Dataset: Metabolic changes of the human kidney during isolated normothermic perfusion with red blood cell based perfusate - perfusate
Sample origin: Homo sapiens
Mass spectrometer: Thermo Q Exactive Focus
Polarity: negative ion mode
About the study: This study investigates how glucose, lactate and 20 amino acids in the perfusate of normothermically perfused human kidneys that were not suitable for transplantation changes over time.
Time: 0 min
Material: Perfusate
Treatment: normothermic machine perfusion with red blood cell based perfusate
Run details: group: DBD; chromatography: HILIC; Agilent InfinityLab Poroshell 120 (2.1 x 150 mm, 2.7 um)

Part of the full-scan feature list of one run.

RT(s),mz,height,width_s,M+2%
106,216.880,7.9e5,6,-
107,143.153,3.0e5,2,-
107,132.868,6.3e5,23,-
108,191.858,5.7e5,7,-
108,143.061,4.2e5,5,-
109,189.861,8.3e5,7,-
109,143.153,5.0e5,2,-
109,137.892,3.5e5,8,-
110,164.839,5.9e5,5,-
111,143.062,3.5e5,7,-
111,134.895,1.5e7,8,-
111,136.892,4.2e6,8,-
111,135.895,1.6e6,7,-
111,132.900,8.5e5,7,-
113,143.153,3.1e5,3,-
113,117.004,4.5e5,388,-
114,182.093,5.8e5,13,-
114,216.853,3.1e5,6,-
115,115.921,3.3e6,8,3
116,130.944,2.3e6,7,-
116,132.923,4.6e5,7,-
116,118.927,4.0e5,8,-
116,100.933,3.2e5,8,-
119,155.001,4.4e6,7,3
119,239.095,2.6e6,6,4
119,117.928,1.6e6,8,-
119,165.019,1.3e6,33,5
119,114.934,6.2e5,8,-
119,265.148,3.0e5,8,-
119,311.168,4.8e5,7,-
119,339.199,3.0e5,7,13
120,281.248,7.8e6,2,-
120,325.184,5.4e5,7,-
120,303.232,4.1e5,2,-
120,121.031,4.0e5,8,-
120,377.236,3.3e5,2,-
120,311.295,3.2e5,2,-
120,283.264,2.9e7,2,2
120,116.928,1.3e7,8,-
120,279.233,4.3e6,2,-
120,319.240,1.5e6,2,29
120,379.252,1.3e6,2,-
120,269.248,1.1e6,2,-
120,224.062,7.5e5,2,-
120,317.225,4.7e5,2,32
120,267.233,3.7e5,2,-
120,132.954,3.5e5,8,-
120,315.209,3.4e5,2,25
120,345.281,2.9e5,2,-
121,255.233,4.6e7,2,1
121,87.009,3.4e6,8,-
121,253.217,2.1e6,2,-
121,351.220,1.8e6,2,3
121,291.209,1.1e6,2,33
121,277.217,4.8e5,2,-
121,241.217,1.7e6,2,-
121,151.051,1.3e6,3,-
121,130.957,1.0e6,8,-
121,350.358,9.2e5,1,-
121,252.358,7.4e5,2,-
121,78.919,7.1e5,8,-
121,314.392,6.9e5,2,54
121,94.980,6.8e5,8,-
121,315.254,5.2e5,2,95
121,399.348,4.8e5,3,-
121,290.347,3.5e5,2,-
121,278.995,3.0e5,2,-
121,254.371,2.5e7,2,1
121,253.365,5.7e6,2,-
121,229.057,3.4e6,2,-
121,227.201,3.0e6,2,-
121,80.917,8.3e5,8,-
121,220.971,3.8e5,11,-
121,398.486,3.6e5,3,-
122,322.055,4.1e6,9,38
122,92.928,1.6e6,12,-
122,94.925,1.0e6,11,-
122,199.170,9.7e5,3,-
122,277.144,9.1e5,2,-
122,297.243,5.6e5,3,-
122,119.947,5.1e5,17,-
122,380.013,4.0e5,4,75
122,115.007,1.4e6,103,-
122,185.154,2.7e5,3,-
123,171.139,1.4e6,3,-
123,143.060,6.4e5,2,-
123,149.072,5.0e5,37,-
123,195.905,4.5e5,17,-
123,311.222,3.4e5,3,-
123,157.123,1.0e7,3,-
124,293.175,3.0e6,3,-
124,129.056,7.3e5,6,-
124,329.152,6.3e5,3,25
124,201.066,5.1e5,6,-
124,277.202,4.6e5,3,-
124,173.020,3.6e5,3,-
124,143.107,8.9e8,4,-
124,287.222,7.8e6,3,2
124,203.129,5.3e6,4,8
124,309.204,1.9e6,3,-
124,171.102,3.5e5,32,-
124,80.917,2.7e5,5,-
124,225.110,2.3e6,4,-
124,330.918,4.8e5,8,-
124,165.837,3.0e5,100,-
125,189.113,3.6e5,4,-
126,143.155,1.0e6,1,-
127,194.906,2.8e6,19,-
128,129.092,8.9e5,9,-
129,143.154,3.2e5,5,-
132,238.913,3.9e5,46,-
133,160.935,1.9e6,62,-
140,134.865,5.3e5,65,-
140,115.076,8.3e5,23,-
173,87.009,2.4e6,45,-
179,279.039,3.7e5,22,-
182,171.008,1.7e6,12,-
184,162.842,7.3e5,100,-
184,121.029,4.2e5,36,-
184,166.835,3.1e5,95,-
192,135.031,1.3e7,28,-
192,171.008,3.5e6,23,-
192,173.005,1.2e6,27,-
197,208.934,5.1e5,60,-
197,330.918,4.6e5,47,-
197,123.949,5.0e5,42,-
199,72.943,1.3e6,53,-
201,142.973,2.9e6,41,-
201,140.976,2.8e6,41,-
201,195.976,1.8e6,37,-
201,193.979,1.3e6,37,-
201,87.972,1.0e6,43,-
201,197.973,9.1e5,34,-
201,125.946,5.3e5,42,-
201,106.923,2.7e5,39,-
202,144.970,1.0e6,40,-
202,108.920,3.2e5,36,-
202,70.946,1.6e6,51,-
204,252.941,5.3e5,49,-
204,198.954,4.9e5,42,-
205,89.970,7.6e5,44,-
206,171.008,2.6e6,7,-
211,164.839,7.1e5,99,-
211,220.971,6.4e5,66,-
213,158.939,1.0e6,64,-
217,174.964,8.0e5,13,-
217,159.939,5.4e5,111,-
217,184.005,2.9e5,16,68
218,98.967,5.8e5,47,-
218,148.028,1.1e7,32,34
218,176.961,2.8e5,13,-
219,96.970,1.5e6,118,-
221,333.040,3.8e5,19,99
222,146.046,4.0e5,72,-
222,261.087,5.2e5,27,-
222,165.019,1.8e6,19,-
223,135.971,4.0e5,118,-
228,137.892,4.5e5,47,-
228,134.895,1.8e7,50,-
228,132.900,1.1e6,46,-
232,136.892,5.2e6,49,-
232,135.895,1.9e6,51,-
236,175.047,6.0e5,33,-
240,112.051,2.8e7,30,-
240,113.048,2.8e5,30,-
241,119.947,4.9e5,69,-
243,146.966,2.8e6,82,-
308,243.899,4.4e5,153,-
330,158.072,9.1e5,454,-
335,91.028,4.0e5,48,-
335,185.012,2.8e5,51,-
337,187.042,1.9e7,38,1
337,186.045,4.4e6,38,-
337,171.027,7.4e5,57,-
340,90.027,2.1e6,53,-
340,147.093,1.1e6,378,-
341,89.024,6.1e7,52,-
341,179.056,1.8e6,42,-
341,146.983,4.0e5,62,-
341,376.110,3.0e5,53,-
342,201.038,9.7e5,40,-
342,115.021,2.7e5,59,-
440,283.093,7.3e5,42,-
440,121.031,6.8e5,289,-
441,73.029,8.1e5,203,-
455,115.007,8.4e5,9,-
462,289.050,3.3e5,62,-
462,231.081,6.5e5,38,-
463,221.053,1.2e7,58,-
463,223.050,4.1e6,58,-
463,215.033,9.0e5,53,-
463,220.049,5.7e5,56,-
469,378.150,3.5e5,43,-
469,270.092,3.1e5,35,-
470,371.159,9.1e5,41,-
470,285.001,1.2e6,71,-
472,179.056,9.4e5,59,-
472,217.030,2.8e5,54,-
472,249.095,2.8e5,52,-
472,248.072,5.5e6,52,-
